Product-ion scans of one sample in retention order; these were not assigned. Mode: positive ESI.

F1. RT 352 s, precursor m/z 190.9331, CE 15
# above 40% of base peak
90.946	132.904	151.110	189.069
# 10-40%
70.100	111.968	112.967	132.911	135.039	143.085	150.909	153.064	165.072	179.071

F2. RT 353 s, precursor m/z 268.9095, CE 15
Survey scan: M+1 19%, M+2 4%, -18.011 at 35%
# above 40% of base peak
84.962	137.855	155.856	155.862	156.091	183.078	183.930	201.043	226.885	226.921	252.837
# 10-40%
132.904	171.112	208.068

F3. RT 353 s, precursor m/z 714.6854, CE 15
# above 40% of base peak
129.101	159.075	181.099	197.130	313.014	438.115	495.167	515.977	538.259	588.232	614.875	687.855	699.403	709.365

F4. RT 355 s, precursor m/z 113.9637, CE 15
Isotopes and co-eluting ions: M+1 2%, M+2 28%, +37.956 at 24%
# above 40% of base peak
62.934	65.913	74.941
# 10-40%
57.082	60.932	80.066	81.947	87.904	89.887	101.017	102.061	108.118	111.096

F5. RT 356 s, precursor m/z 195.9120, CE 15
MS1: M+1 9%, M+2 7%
# above 40% of base peak
72.937	113.962
# 10-40%
96.960	98.963	111.967	112.898	121.967	136.045	178.079

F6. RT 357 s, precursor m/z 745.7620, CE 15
# above 40% of base peak
70.064	155.078	184.072	304.134	324.677	426.146	582.274	611.810	623.339	624.826	680.675	682.315	697.058	706.921

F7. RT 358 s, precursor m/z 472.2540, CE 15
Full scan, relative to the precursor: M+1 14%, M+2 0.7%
# above 40% of base peak
472.255
# below 10%
51.077	103.929	271.038	271.152	295.933	338.398	345.409	368.207	393.104	418.685	438.207	456.789	461.000

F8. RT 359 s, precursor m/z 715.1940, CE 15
# above 40% of base peak
83.061	249.096	426.194	443.704	499.334	530.681	541.550	575.494	575.512	597.019	667.112	709.696	715.185	715.203

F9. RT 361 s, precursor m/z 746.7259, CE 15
# above 40% of base peak
70.068	115.084	141.103	206.087	213.124	315.123	545.263	581.378	590.270	606.350	641.315	679.211	729.336	744.442

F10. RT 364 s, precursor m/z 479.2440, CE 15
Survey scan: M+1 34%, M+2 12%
# above 40% of base peak
479.242
# 10-40%
201.046	450.246
# below 10%
159.120	190.999	269.190	288.050	312.368	321.329	341.063	398.731	423.013	434.176	469.564

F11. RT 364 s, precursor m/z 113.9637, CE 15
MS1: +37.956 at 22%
# above 40% of base peak
65.603	75.445

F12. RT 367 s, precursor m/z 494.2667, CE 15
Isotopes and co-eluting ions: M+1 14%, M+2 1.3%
# above 40% of base peak
494.267

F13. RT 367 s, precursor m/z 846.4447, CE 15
# above 40% of base peak
136.076	406.219	473.816	525.576	621.905	634.513	677.350	725.297	750.186	783.000	785.426	818.228	829.949	840.436

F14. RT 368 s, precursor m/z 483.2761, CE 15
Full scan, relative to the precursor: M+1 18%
# above 40% of base peak
133.075	141.976	169.095	179.107	184.076	185.036	285.842	305.794	365.375	413.903	435.227	452.755	473.766	476.386

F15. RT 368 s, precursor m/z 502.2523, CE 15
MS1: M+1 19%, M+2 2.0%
# above 40% of base peak
146.083	160.069	163.107	173.100	219.967	287.147	308.125	315.131	321.226	347.167	363.703	367.673	402.130	479.250

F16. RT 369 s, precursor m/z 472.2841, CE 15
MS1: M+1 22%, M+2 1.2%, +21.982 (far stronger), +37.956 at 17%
# above 40% of base peak
115.089	135.010	145.100	181.080	295.294	301.252	390.786	438.164	468.312
# 10-40%
107.083	196.108	197.137	290.846	382.256

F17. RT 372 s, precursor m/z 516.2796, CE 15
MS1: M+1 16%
# above 40% of base peak
516.280
# below 10%
69.015	72.028	116.058	160.033	171.928	180.867	350.176	367.397	391.652	409.366	420.743	506.548	511.901

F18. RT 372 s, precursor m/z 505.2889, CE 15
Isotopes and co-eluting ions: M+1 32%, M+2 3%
# above 40% of base peak
89.060	99.007	133.102	158.080	218.243	220.222	246.893	273.160	305.152	310.997	331.087	335.042	438.202	467.058

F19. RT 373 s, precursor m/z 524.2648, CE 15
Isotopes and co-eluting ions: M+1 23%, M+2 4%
# above 40% of base peak
80.057	86.098	183.020	239.060	341.304	344.900	365.110	387.782	494.769	499.202	503.743	505.287	514.298	524.260

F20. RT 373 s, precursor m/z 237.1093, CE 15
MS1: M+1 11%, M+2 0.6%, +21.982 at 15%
# above 40% of base peak
132.903	133.913	149.907	150.913	156.892
# 10-40%
56.966	106.075	133.909	134.061	154.999	167.917	187.996	188.865	237.110

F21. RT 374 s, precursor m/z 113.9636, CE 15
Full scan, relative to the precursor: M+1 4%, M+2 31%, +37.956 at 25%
# above 40% of base peak
89.036

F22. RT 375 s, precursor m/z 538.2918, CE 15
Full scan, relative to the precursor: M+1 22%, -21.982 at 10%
# above 40% of base peak
538.293
# below 10%
68.950	69.085	69.899	92.992	98.109	114.121	173.016	183.133	200.184	237.934	248.110	296.146	517.072

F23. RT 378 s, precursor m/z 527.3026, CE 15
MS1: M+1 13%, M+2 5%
# above 40% of base peak
149.013	155.089	268.883	292.178	313.245	333.115	390.154	460.303	471.890	472.844	486.315	488.131	493.260	527.296

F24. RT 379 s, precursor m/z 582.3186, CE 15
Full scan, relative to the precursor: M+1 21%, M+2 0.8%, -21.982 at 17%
# above 40% of base peak
582.318
# below 10%
57.901	63.922	67.996	68.977	69.003	70.052	70.070	77.015	79.978	126.911	142.062	202.857	268.896

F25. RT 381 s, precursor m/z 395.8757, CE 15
# above 40% of base peak
111.055	118.034	139.079	170.002	187.970	193.103	213.161	265.149	281.213	317.010	319.197	349.025	381.252	395.870

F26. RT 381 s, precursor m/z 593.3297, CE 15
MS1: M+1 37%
# above 40% of base peak
184.074	239.142	283.020	285.160	345.176	470.257	499.348	554.235	554.257	555.244	570.174
# 10-40%
197.070	470.774	534.215

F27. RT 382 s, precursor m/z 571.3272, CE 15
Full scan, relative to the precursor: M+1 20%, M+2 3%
# above 40% of base peak
184.074	274.971	285.189	356.033	380.223	400.100	437.228	470.240	501.322	536.258	537.786	544.285	564.744	565.704

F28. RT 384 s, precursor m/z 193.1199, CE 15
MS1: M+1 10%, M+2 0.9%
# above 40% of base peak
72.922	77.890	95.986	109.984	116.934	179.961
# 10-40%
52.062	57.896	70.908	71.028	73.932	89.944	142.932	171.025

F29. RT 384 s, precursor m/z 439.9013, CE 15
# above 40% of base peak
439.901
# below 10%
159.010	175.148	179.946	186.107	222.058	233.133	248.052	270.083	300.081	421.110	422.093	424.719	428.688

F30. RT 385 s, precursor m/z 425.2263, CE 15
# above 40% of base peak
204.962
# 10-40%
123.082	145.102	148.993	189.038	269.194	286.181	308.174	320.852	330.063	396.785	425.223
# below 10%
247.965	390.192

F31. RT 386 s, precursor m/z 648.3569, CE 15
# above 40% of base peak
146.188	648.350	648.363
# 10-40%
166.839	184.076	439.368	610.219	633.062	641.365
# below 10%
131.084	380.046	489.314	544.907	644.767

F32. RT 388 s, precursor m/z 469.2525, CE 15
# above 40% of base peak
301.839	469.254
# 10-40%
213.127	412.119	426.333
# below 10%
139.004	173.096	253.058	293.096	295.041	382.460	394.167	400.881	412.758

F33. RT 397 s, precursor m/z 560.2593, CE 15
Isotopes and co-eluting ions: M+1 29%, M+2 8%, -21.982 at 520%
# above 40% of base peak
560.260
# below 10%
518.223	519.227	520.218	522.215	536.231	542.250	542.259	554.227	554.244

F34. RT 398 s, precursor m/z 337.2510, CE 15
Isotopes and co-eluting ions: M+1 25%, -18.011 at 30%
# above 40% of base peak
337.250
# 10-40%
129.069	131.085	143.086	157.102	159.116	169.101	181.098	183.117	197.134	209.133	223.148	227.143	319.242

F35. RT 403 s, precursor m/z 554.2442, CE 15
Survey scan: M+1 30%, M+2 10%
# above 40% of base peak
536.232	554.243
# 10-40%
500.204	518.220
# below 10%
488.212	500.214	501.214	513.314	516.208	517.209	519.221	519.232	535.218	537.230

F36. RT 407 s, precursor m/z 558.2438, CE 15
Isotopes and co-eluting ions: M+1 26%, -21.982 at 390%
# above 40% of base peak
558.244
# below 10%
199.148	285.183	398.230	399.233	428.274	500.238	516.202	517.211	518.230	540.234

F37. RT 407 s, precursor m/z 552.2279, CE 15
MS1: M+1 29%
# above 40% of base peak
552.228
# 10-40%
516.208	517.211	534.215
# below 10%
148.005	214.892	340.087	518.207	518.223	534.228	535.219	535.236	536.217	536.231

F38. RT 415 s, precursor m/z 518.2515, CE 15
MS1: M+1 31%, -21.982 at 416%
# above 40% of base peak
148.004	393.234	518.244	518.255
# 10-40%
159.120	392.247	392.255	393.242	394.241	486.255	486.266
# below 10%
105.073	391.198	470.664

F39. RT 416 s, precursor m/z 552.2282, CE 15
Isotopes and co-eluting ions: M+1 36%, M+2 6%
# above 40% of base peak
552.228
# 10-40%
488.213	511.300	513.317	534.217	535.223
# below 10%
334.080	489.205	512.299	514.322	516.201	518.224	536.204	536.229

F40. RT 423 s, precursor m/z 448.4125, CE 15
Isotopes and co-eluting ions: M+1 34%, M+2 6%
# above 40% of base peak
448.413
# 10-40%
128.065
# below 10%
121.101	133.099	135.078	156.089	173.133	187.146	197.128	210.099	212.152	395.300	408.160	414.390

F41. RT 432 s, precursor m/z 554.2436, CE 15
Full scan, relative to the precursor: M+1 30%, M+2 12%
# above 40% of base peak
554.242
# 10-40%
500.211	501.214	518.224	536.233	537.236
# below 10%
248.026	446.165	502.205	502.218	503.214	512.301	519.226	538.234

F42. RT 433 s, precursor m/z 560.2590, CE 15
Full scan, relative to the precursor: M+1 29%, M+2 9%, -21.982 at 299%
# above 40% of base peak
560.260
# below 10%
500.214	516.184	518.216	542.249	542.261	543.254	554.243

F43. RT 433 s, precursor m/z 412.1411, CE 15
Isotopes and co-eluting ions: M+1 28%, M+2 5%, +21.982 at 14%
# above 40% of base peak
248.102
# 10-40%
82.029	249.105
# below 10%
95.084	109.100	121.100	122.059	125.032	133.102	142.076	145.101	159.115	163.144	250.113

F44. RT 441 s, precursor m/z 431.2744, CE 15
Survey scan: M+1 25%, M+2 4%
# above 40% of base peak
79.055	128.062	143.084	165.049	194.109	199.146	250.165	251.062	293.188	389.146	393.115	393.173	413.265	431.269

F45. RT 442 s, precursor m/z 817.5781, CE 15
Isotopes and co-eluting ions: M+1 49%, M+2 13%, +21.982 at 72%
# above 40% of base peak
560.258
# 10-40%
184.072	184.077	395.255	500.213	502.260	516.187	538.277	551.201	554.240	561.260	562.265
# below 10%
484.236	485.252

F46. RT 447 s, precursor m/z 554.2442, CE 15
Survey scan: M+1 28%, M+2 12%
# above 40% of base peak
554.243
# 10-40%
500.212	518.222	536.233
# below 10%
248.026	429.241	446.160	482.196	501.206	501.215	501.225	519.227	537.236	538.231

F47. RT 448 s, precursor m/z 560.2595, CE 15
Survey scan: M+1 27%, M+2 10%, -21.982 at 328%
# above 40% of base peak
560.260
# below 10%
542.252	554.246

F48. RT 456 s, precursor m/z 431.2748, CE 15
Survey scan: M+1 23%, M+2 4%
# above 40% of base peak
431.275
# below 10%
164.069

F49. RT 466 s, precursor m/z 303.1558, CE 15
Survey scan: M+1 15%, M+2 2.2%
# above 40% of base peak
81.071	95.086	136.928	165.047	166.024	169.011	178.942	182.104	210.925	221.047	221.874	230.114	242.058	285.145

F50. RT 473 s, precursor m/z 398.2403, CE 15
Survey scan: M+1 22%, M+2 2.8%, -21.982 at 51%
# above 40% of base peak
398.240
# below 10%
382.209

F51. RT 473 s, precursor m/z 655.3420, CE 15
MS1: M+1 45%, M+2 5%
# above 40% of base peak
479.311	655.342
# 10-40%
480.315
# below 10%
481.315

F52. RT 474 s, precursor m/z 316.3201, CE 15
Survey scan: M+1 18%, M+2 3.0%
# above 40% of base peak
107.084	115.056	123.980	131.084	135.080	141.070	145.100	157.102	179.935	196.119	205.949	217.988	219.856	316.316

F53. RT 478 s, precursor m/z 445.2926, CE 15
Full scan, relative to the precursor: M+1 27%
# above 40% of base peak
445.293
# below 10%
85.028	93.071	95.086	105.068	117.071	133.099	165.047	185.129	225.166	271.200	271.207	427.282	428.385

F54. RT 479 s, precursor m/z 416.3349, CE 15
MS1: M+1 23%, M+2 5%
# above 40% of base peak
86.098	119.084	131.011	131.082	143.087	147.115	165.049	207.135	213.165	220.058	257.221	356.184	358.197	386.239

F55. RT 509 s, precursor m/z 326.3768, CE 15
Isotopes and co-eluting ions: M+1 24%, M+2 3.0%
# above 40% of base peak
326.375
# 10-40%
105.073	117.069	119.083	131.086	148.110	165.075	168.094	185.130	187.148	227.865	283.178	283.242	299.124

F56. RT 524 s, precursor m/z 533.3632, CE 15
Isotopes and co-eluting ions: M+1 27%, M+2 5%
# above 40% of base peak
533.363

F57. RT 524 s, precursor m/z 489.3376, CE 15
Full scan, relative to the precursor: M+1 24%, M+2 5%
# above 40% of base peak
489.337

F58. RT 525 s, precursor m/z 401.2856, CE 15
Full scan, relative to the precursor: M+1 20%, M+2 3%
# above 40% of base peak
401.286

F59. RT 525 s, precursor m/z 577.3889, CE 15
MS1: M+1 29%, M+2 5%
# above 40% of base peak
577.389
# below 10%
184.073

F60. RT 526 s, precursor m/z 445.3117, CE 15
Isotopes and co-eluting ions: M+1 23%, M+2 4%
# above 40% of base peak
445.311
# below 10%
165.047	311.294

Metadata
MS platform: Waters SYNAPT G2-S
